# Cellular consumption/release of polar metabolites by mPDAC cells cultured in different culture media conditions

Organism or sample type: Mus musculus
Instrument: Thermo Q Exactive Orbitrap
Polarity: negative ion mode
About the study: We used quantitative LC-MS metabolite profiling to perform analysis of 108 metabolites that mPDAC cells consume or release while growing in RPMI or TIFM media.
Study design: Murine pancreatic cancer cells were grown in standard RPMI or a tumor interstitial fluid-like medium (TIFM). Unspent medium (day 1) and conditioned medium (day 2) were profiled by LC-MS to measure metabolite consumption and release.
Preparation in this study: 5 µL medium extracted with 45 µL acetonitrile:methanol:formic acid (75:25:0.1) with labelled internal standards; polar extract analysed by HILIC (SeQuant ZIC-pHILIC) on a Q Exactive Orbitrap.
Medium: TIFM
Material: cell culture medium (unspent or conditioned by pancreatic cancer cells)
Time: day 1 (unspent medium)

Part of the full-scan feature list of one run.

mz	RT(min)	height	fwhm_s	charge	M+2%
340.989	8.78	6.0e4	8	-	-
182.034	8.78	5.0e4	8	-	-
155.948	8.78	4.8e4	32	-	-
120.013	8.78	4.6e4	11	-	-
166.015	8.78	4.6e4	8	-	-
167.853	8.78	4.3e4	7	-	-
162.962	8.78	4.1e4	32	-	-
320.898	8.78	3.8e4	14	-	-
173.083	8.78	3.7e4	13	-	-
293.980	8.78	3.1e4	8	-	-
134.974	8.78	3.0e4	24	-	-
222.767	8.78	3.0e4	8	-	-
337.901	8.78	2.1e4	26	-	-
389.987	8.78	2.0e4	7	-	-
188.941	8.80	8.0e4	37	-	-
122.969	8.80	6.4e4	26	-	-
260.982	8.80	5.4e4	11	-	-
187.094	8.80	4.6e4	11	-	-
115.004	8.80	4.1e4	18	-	-
194.942	8.80	4.0e4	36	-	-
224.765	8.80	2.7e4	7	-	-
269.018	8.80	2.4e4	6	-	-
228.934	8.82	5.5e4	26	-	-
216.020	8.82	5.2e4	10	-	-
258.984	8.82	4.9e4	11	-	-
164.985	8.82	3.1e4	33	-	-
420.858	8.82	2.5e4	19	-	-
206.952	8.82	2.3e4	29	-	-
294.906	8.82	1.9e4	26	-	-
410.840	8.84	8.6e4	12	1	-
408.842	8.84	7.7e4	12	1	-
260.733	8.84	3.4e4	5	-	-
267.020	8.84	2.3e4	7	-	-
256.881	8.86	2.6e5	14	-	-
331.864	8.86	1.0e5	13	-	-
312.853	8.86	6.1e4	12	-	-
178.817	8.86	5.5e4	11	-	-
216.782	8.86	4.5e4	8	-	-
212.788	8.86	3.7e4	6	-	-
218.780	8.86	3.1e4	7	-	-
398.876	8.86	2.9e4	25	-	-
127.898	8.86	2.2e4	17	-	-
251.065	8.88	9.8e4	17	-	-
214.785	8.88	6.5e4	7	-	-
213.786	8.88	4.8e4	6	-	-
246.949	8.88	4.7e4	12	-	-
248.947	8.88	3.7e4	10	-	-
121.030	8.88	2.3e4	36	-	-
275.938	8.88	2.2e4	29	-	-
196.063	8.88	2.0e4	8	-	-
314.851	8.90	7.6e4	12	-	-
179.020	8.90	4.8e4	11	-	-
176.819	8.90	3.2e4	12	-	-
423.974	8.90	3.2e4	6	-	-
180.814	8.90	3.2e4	10	-	-
104.004	8.90	2.9e4	10	-	-
191.053	8.90	2.5e4	10	-	-
223.070	8.90	2.4e4	8	-	-
211.788	8.90	2.1e4	6	-	-
241.021	8.90	2.1e4	5	-	-
167.838	8.92	1.2e5	13	-	-
257.821	8.92	1.1e5	5	-	-
94.978	8.92	1.1e5	11	-	-
255.824	8.92	8.0e4	5	-	-
214.997	8.92	6.8e4	10	-	-
261.000	8.92	6.0e4	14	-	-
262.998	8.92	5.0e4	6	-	-
174.830	8.92	4.5e4	7	-	-
170.835	8.94	1.6e5	12	-	-
169.835	8.94	1.5e5	12	-	-
174.908	8.94	1.2e5	14	-	-
181.073	8.94	7.4e4	13	-	-
171.833	8.94	6.1e4	8	-	-
159.846	8.94	4.9e4	10	-	-
216.994	8.94	2.2e4	5	-	-
98.975	8.96	2.4e5	6	-	-
168.838	8.96	1.2e5	10	-	-
270.900	8.98	1.6e5	10	-	-
176.906	8.98	1.5e5	14	-	-
198.081	8.98	1.3e5	18	-	-
172.832	8.98	1.0e5	11	-	-
94.985	8.98	9.1e4	8	-	-
685.195	8.98	7.3e4	14	-	-
269.903	8.98	7.2e4	7	-	-
346.881	8.98	6.1e4	10	-	-
136.938	8.98	3.3e4	6	-	-
138.876	8.98	3.3e4	8	-	-
469.740	8.98	2.9e4	10	-	-
194.053	9.00	2.4e5	14	-	-
162.844	9.00	9.9e4	8	-	-
259.057	9.00	7.8e4	7	-	-
245.045	9.00	7.4e4	13	-	-
865.173	9.00	7.3e4	8	-	-
166.837	9.00	5.3e4	7	-	-
329.155	9.00	5.3e4	7	-	-
146.047	9.00	4.4e4	10	-	-
161.844	9.00	4.3e4	11	-	-
351.060	9.02	2.1e5	8	-	-
289.911	9.02	1.7e5	22	-	-
158.035	9.02	1.4e5	11	-	-
